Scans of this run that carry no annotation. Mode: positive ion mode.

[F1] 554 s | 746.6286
88.114 16
102.131 7
109.101 1
161.132 5
184.071 6
473.345 6
473.364 3
473.380 2
501.382 2
501.402 7
518.425 1
520.520 2
523.459 16
523.476 35
605.543 5
728.606 4
746.618 100

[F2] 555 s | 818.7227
74.098 1
83.087 1
100.113 12
492.412 1
540.404 1
576.502 1
618.447 1
633.578 2
697.592 1
698.595 4
757.608 1
758.549 1
758.613 9
759.583 1
760.562 1
801.629 1
801.750 2
818.723 100

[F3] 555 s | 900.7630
575.466 5
587.504 15
600.505 10
601.482 32
603.493 9
603.517 12
603.543 5
605.509 6
613.488 5
615.497 19
641.502 5
865.695 7
865.722 10
882.759 13
883.711 6
883.735 24
883.768 17
900.761 100

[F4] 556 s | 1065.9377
113.130 10
149.024 17
279.155 8
391.285 100
577.523 16
640.628 70
675.664 40
767.635 5
855.767 14
895.730 39
1065.949 16

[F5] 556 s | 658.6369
360.352 18
640.628 100
658.631 14

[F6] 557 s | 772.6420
161.133 4
184.072 2
473.369 12
499.383 13
501.398 13
520.503 1
527.405 6
527.436 3
549.486 59
737.520 4
767.619 2
772.639 100

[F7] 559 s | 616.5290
498.134 4
498.155 35
557.160 100
616.529 6

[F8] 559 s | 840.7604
521.455 16
523.470 40
524.477 6
525.475 4
543.436 10
544.445 5
545.455 10
549.487 100
551.501 84
566.485 10
567.488 15
577.514 17
595.524 5
599.496 7
755.611 4
805.727 14
823.679 14
823.741 27

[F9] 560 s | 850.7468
535.476 3
537.491 15
549.490 9
550.494 8
551.469 13
563.507 7
575.504 3
576.504 5
577.487 33
578.522 8
579.488 3
591.495 16
605.513 11
763.609 5
768.617 28
832.746 7
833.721 12
850.748 100

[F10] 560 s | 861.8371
88.113 61
548.476 50
549.494 22
550.480 28
561.461 44
564.456 27
577.516 22
587.474 27
588.466 62
588.487 55
590.490 32
601.514 53
602.530 50
604.549 21
616.501 22
793.632 32
844.710 67
861.849 100

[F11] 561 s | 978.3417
88.114 100
102.129 44
893.729 87
895.717 44
978.336 88

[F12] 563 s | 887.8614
88.114 11
574.493 9
575.503 35
576.506 60
577.514 8
578.519 11
587.474 8
588.471 15
589.482 14
590.482 22
602.523 8
613.478 19
614.488 41
615.503 8
616.499 9
800.739 8
852.717 43
870.729 100

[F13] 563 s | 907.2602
88.113 3
207.030 3
281.047 5
341.016 3
355.070 7
356.068 6
429.090 12
430.083 6
577.515 3
578.139 4
589.514 7
601.520 4
603.516 5
607.508 4
633.496 3
871.757 14
889.767 4
907.261 100

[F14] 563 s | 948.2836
59.064 12
88.114 59
100.115 32
102.128 29
319.200 7
576.509 37
628.513 20
948.293 100

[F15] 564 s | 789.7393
489.393 34
490.395 71
491.408 50
492.412 95
493.423 56
494.427 86
515.408 26
516.411 57
518.426 42
572.473 39
573.485 23
574.489 61
576.500 31
599.499 21
600.506 70
601.519 20
602.520 65
772.652 100

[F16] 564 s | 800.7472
262.245 9
264.267 16
479.409 16
481.424 7
501.389 14
503.416 12
520.509 7
522.531 8
527.410 14
545.456 12
555.443 9
575.498 12
577.522 44
579.526 7
599.497 16
718.600 100
782.727 53
800.752 35

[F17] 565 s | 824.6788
102.129 1
161.131 4
501.394 2
523.373 1
525.392 16
527.407 15
549.494 2
551.395 2
551.417 3
551.494 2
601.514 67
807.635 1
807.663 3
824.673 100

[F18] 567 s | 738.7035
183.175 3
439.378 44
465.394 20
467.409 22
493.425 35
495.440 8
521.455 100
523.471 2
549.488 21
577.519 5

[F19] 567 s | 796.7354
88.113 2
100.115 2
102.129 54
197.081 5
537.481 2
778.638 2
796.733 100

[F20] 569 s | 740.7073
439.378 19
440.382 58
441.385 42
465.393 21
466.398 48
467.401 67
468.413 21
469.412 19
494.429 32
495.433 41
521.456 19
522.460 58
523.462 100
525.479 13
550.491 27
551.494 41
578.518 20
579.524 47

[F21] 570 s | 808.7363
88.114 34
523.472 2
535.445 1
549.487 5
551.502 1
577.518 32
605.541 1
808.733 100

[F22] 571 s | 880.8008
549.496 17
551.490 31
561.482 27
563.498 100
565.519 59
575.505 47
577.513 65
579.511 19
580.506 24
581.507 35
589.520 78
591.529 54
607.508 21
635.539 18
795.641 51
820.602 82
845.757 31
863.756 16

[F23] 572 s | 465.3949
57.073 1
67.057 1
74.100 5
88.111 3
95.087 4
97.100 2
149.135 5
465.390 100

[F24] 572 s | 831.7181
59.064 5
247.172 1
491.417 2
533.442 2
533.461 1
534.448 1
546.447 1
553.429 1
558.427 2
575.488 5
576.507 1
577.500 1
586.454 2
604.530 1
795.628 1
814.625 1
814.658 12
831.712 100

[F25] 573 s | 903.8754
102.129 15
575.497 11
577.502 9
589.519 13
590.527 14
601.513 11
603.529 56
604.500 13
604.545 15
605.514 17
606.509 17
615.501 16
616.510 15
769.629 13
821.653 13
885.785 14
886.760 59
903.875 100

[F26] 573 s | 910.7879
88.113 11
531.399 2
549.490 2
575.502 2
597.480 3
599.500 100
601.516 68
611.465 6
613.458 3
613.482 7
615.483 2
875.717 6
893.723 36

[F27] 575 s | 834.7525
88.114 34
521.455 1
523.472 8
547.472 1
549.488 5
561.347 1
561.449 2
575.503 12
577.517 19
603.536 8
605.547 1
817.688 3
834.748 100

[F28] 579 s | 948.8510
88.113 5
493.387 3
582.400 2
601.513 4
602.516 4
603.539 8
604.535 2
615.495 2
629.560 2
630.559 4
631.560 5
632.579 2
633.501 2
746.623 2
888.664 4
913.810 23
931.767 2
948.841 100

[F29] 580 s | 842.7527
261.221 3
263.237 2
519.439 2
543.437 12
545.455 100
547.471 41
571.471 24
573.488 4
597.487 22
599.502 55
807.682 6
825.694 45

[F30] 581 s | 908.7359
577.520 11
591.533 26
593.550 4
599.502 7
603.530 13
605.552 3
609.454 4
611.475 4
617.538 4
617.558 5
635.529 3
823.665 9
873.681 4
873.756 3
873.786 5
891.703 59
891.790 6
908.742 100

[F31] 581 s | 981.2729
221.086 4
281.054 11
290.336 2
341.012 5
342.019 3
355.074 8
356.070 4
429.091 4
430.091 7
504.093 13
822.660 7
847.695 3
877.613 2
963.706 12
963.738 8
964.721 19
964.759 3
981.273 100

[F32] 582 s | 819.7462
519.438 51
520.442 82
521.452 71
522.458 100
523.466 26
524.468 18
545.453 17
546.458 26
547.470 38
548.473 66
573.484 20
574.489 44
575.499 16
576.504 33
601.513 42
602.518 83
604.531 11
802.692 61

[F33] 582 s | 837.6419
88.113 21
89.116 2
102.131 1
550.468 2
550.502 1
577.525 4
578.522 8
837.634 100

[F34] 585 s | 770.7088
467.409 5
469.410 8
470.418 10
471.419 5
495.436 9
496.435 10
497.444 9
498.451 7
522.459 5
523.466 16
524.468 10
525.474 10
550.485 5
551.495 14
552.495 13
553.500 13
580.529 6
770.707 100

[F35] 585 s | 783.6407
60.083 1
184.079 1
467.404 8
481.429 4
495.433 3
501.392 3
523.480 4
583.447 2
710.693 3
783.642 100

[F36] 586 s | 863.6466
88.113 42
89.116 5
520.520 2
549.461 3
550.480 3
575.517 3
576.508 7
577.516 4
578.517 4
590.513 3
603.534 12
604.538 19
776.735 4
776.760 4
846.721 7
861.036 2
863.652 100

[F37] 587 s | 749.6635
237.224 1
339.284 2
465.397 4
467.410 44
493.425 52
495.417 3
495.441 12
521.454 44
523.473 6
549.481 40
577.492 5
577.519 26
749.660 100

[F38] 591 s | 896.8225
261.221 3
262.226 2
263.236 3
337.275 3
577.517 2
579.535 3
595.473 3
596.477 8
597.484 31
598.491 66
599.497 100
600.507 51
601.510 55
602.524 2
603.525 2
861.723 9
878.732 4
879.735 80

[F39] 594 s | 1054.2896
207.031 2
221.082 3
281.050 12
341.026 1
355.071 14
429.094 11
443.159 3
503.106 16
503.134 3
577.120 1
1054.288 100

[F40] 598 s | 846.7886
545.455 9
546.459 24
547.468 76
548.474 64
549.481 100
550.489 41
551.493 40
572.474 24
573.482 55
574.489 32
575.497 71
577.507 9
599.503 10
600.505 41
601.510 72
603.525 13
811.706 13
829.717 66

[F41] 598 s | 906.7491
102.127 9
311.238 4
561.486 22
589.509 5
591.525 7
591.557 4
601.510 6
607.534 3
609.483 4
619.535 4
621.515 3
633.476 4
888.780 5
888.821 5
889.706 6
889.740 7
889.774 3
906.747 100

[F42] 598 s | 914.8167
88.113 22
339.290 1
601.512 2
602.526 1
603.531 24
614.486 1
615.495 2
617.506 1
797.659 1
879.724 1
897.756 6
914.811 100

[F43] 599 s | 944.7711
88.112 4
575.507 2
599.503 10
603.535 3
615.495 2
623.507 13
629.542 3
631.565 5
633.593 3
643.536 2
645.423 5
645.527 4
647.433 5
671.453 2
673.453 2
875.747 2
927.753 4
944.761 100

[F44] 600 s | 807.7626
507.440 25
508.443 40
509.456 58
510.459 100
520.442 20
522.460 24
533.454 24
534.459 54
535.474 15
536.474 34
547.468 39
548.474 85
550.489 29
561.488 29
562.491 75
575.503 13
576.507 27
590.521 28

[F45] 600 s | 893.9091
88.114 41
89.118 8
116.143 31
337.269 5
576.499 15
577.519 44
578.515 40
593.528 5
594.511 23
602.521 18
606.538 11
619.524 49
620.530 65
833.698 8
858.818 5
876.711 4
876.766 100
893.896 10

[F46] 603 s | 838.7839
88.113 28
522.474 1
523.465 1
551.485 1
551.509 1
578.514 1
579.532 1
607.579 1
761.516 1
778.703 1
838.780 100

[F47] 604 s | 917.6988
88.114 57
89.117 7
576.510 2
604.541 2
900.768 3
917.692 100

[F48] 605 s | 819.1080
149.131 9
519.436 52
519.460 8
521.447 36
521.469 48
523.464 65
545.435 12
545.453 25
547.474 100
549.486 61
551.502 29
573.468 4
573.490 21
575.494 81
577.496 17
601.491 13
601.517 48
603.535 30

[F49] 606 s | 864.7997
88.113 22
524.468 1
551.503 1
576.507 1
577.512 2
579.541 1
591.510 1
605.547 1
633.597 1
763.602 1
847.714 1
864.798 100

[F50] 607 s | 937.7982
59.064 5
564.467 2
573.475 2
575.483 2
575.507 4
590.537 2
601.538 3
615.497 2
640.508 2
851.690 3
852.713 58
920.758 2
937.795 100

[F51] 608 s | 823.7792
521.448 8
522.458 14
523.467 45
524.473 71
525.477 38
526.480 25
547.471 6
548.476 23
549.482 71
550.486 100
551.498 13
552.502 14
576.503 13
577.510 48
578.517 69
605.541 9
606.538 8
806.722 6

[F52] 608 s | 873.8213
263.238 6
264.241 3
265.253 2
337.274 2
339.291 2
573.486 58
574.489 82
575.500 76
576.503 100
577.517 4
578.522 7
599.502 30
600.505 58
601.517 50
602.519 80
838.732 9
856.743 63
870.981 3

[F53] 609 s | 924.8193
339.289 8
575.499 12
576.503 20
577.510 18
599.502 10
601.515 46
602.521 99
603.524 100
604.534 6
623.504 9
624.505 29
625.512 55
626.519 36
627.527 60
650.520 14
651.523 20
889.760 10
907.766 99

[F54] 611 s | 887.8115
59.064 4
564.511 6
587.499 28
588.508 68
589.517 56
590.522 100
591.523 4
599.503 16
600.505 39
601.517 36
602.520 54
603.529 3
614.523 4
616.544 5
628.543 4
852.741 4
870.759 35
877.733 8

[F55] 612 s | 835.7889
535.471 39
536.475 68
537.486 42
538.489 74
547.470 9
548.473 17
549.485 20
550.489 36
561.486 50
562.490 100
563.502 23
564.505 51
575.500 35
576.505 99
578.519 8
589.518 12
590.520 30
604.534 8

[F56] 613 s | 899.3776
263.237 4
265.252 2
337.274 2
339.290 3
575.502 2
599.501 88
600.506 33
601.516 100
602.520 38
603.533 15
604.537 8
863.746 3
864.750 3
881.756 25
882.759 29

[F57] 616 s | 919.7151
88.113 76
89.117 7
614.895 3
919.707 100

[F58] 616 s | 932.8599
60.083 1
88.113 2
100.114 1
102.129 31
932.858 100

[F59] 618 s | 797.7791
495.441 8
496.443 10
523.474 46
524.474 100
551.500 19
552.507 43
580.536 7
724.682 2

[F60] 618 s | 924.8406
203.178 3
287.238 4
313.259 12
315.268 7
339.289 10
575.502 51
577.517 48
599.504 5
601.518 31
603.534 67
623.502 4
625.518 100
627.533 54
629.548 5
651.534 80
653.549 6
889.762 10
907.773 95

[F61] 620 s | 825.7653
522.463 2
523.467 8
524.475 19
525.476 20
526.469 5
526.488 2
549.487 9
550.494 14
550.584 2
551.489 31
552.497 23
553.513 3
554.505 5
577.521 3
578.516 9
579.524 16
580.523 12
825.763 100

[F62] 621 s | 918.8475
88.113 19
605.551 1
612.876 2
613.889 16
614.897 5
915.927 1
918.845 100

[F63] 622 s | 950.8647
295.244 3
313.253 6
315.269 3
337.271 3
339.289 6
575.498 5
577.503 3
601.517 37
603.533 49
625.510 5
627.535 3
629.545 10
649.519 7
651.531 100
653.549 33
677.543 7
915.782 4
933.786 67

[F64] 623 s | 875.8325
263.237 5
264.241 3
265.253 3
313.275 3
339.290 2
573.486 2
574.490 5
575.501 70
576.504 93
577.516 62
578.519 86
601.517 68
602.520 100
603.535 8
604.535 18
840.747 5
858.760 33
872.991 3

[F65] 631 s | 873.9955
313.267 12
573.490 28
574.488 39
574.507 8
575.505 64
576.505 100
577.496 10
577.524 13
578.515 21
591.534 14
599.497 51
600.464 6
600.505 80
601.510 13
601.536 6
602.512 24
602.528 16
856.755 82

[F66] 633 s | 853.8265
549.492 3
550.487 5
551.494 21
552.503 36
553.508 45
554.512 37
577.513 14
578.517 52
579.525 100
580.527 79
581.540 4
606.543 3
607.553 6
608.558 5
836.769 4
851.051 2

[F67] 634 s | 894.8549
88.113 32
577.515 11
578.511 84
579.530 35
593.538 37
599.508 9
604.528 32
605.552 11
606.544 49
637.514 11
881.762 100

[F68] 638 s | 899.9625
264.242 4
339.288 3
575.504 3
576.500 5
577.520 10
578.521 8
599.502 43
600.504 93
601.518 57
602.521 100
603.538 11
604.535 15
626.530 3
864.748 8
882.760 68
896.911 5

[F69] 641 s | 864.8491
549.486 5
551.503 8
563.504 43
565.519 94
577.519 82
579.534 11
591.534 100
593.549 4
605.550 27
619.565 4
847.772 2

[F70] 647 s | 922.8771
88.114 12
577.511 2
577.534 11
577.565 2
578.518 3
601.501 2
606.552 2
606.568 4
651.543 3
905.748 2
905.795 2
919.895 3
922.871 100

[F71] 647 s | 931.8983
265.253 2
602.521 4
603.534 40
604.538 65
605.546 3
606.554 4
629.548 4
630.555 7
631.566 58
632.569 100
633.585 3
634.583 6
658.583 2
914.825 12

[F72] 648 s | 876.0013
265.246 2
313.274 2
574.495 4
575.499 55
576.504 100
577.519 35
578.523 71
587.536 2
589.555 3
590.558 4
601.519 34
602.523 82
603.534 10
604.537 16
604.562 3
840.758 2
858.770 21

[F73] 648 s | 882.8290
552.505 1
553.499 1
577.516 6
578.526 5
578.558 1
579.522 19
580.529 22
581.535 18
582.544 16
583.546 8
583.580 1
605.542 4
606.545 5
607.559 15
608.562 16
609.562 11
625.525 1
882.827 100

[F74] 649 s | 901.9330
263.235 3
599.495 2
600.503 6
601.516 56
602.520 100
603.532 27
604.534 60
628.526 3
866.754 3
884.773 19
898.914 4

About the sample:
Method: QTOF positive mode
Run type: pooled QC
Study: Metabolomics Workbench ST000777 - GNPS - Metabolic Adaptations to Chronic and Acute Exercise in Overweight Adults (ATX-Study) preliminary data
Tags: Metabolomics Workbench, ST000777, MS analysis
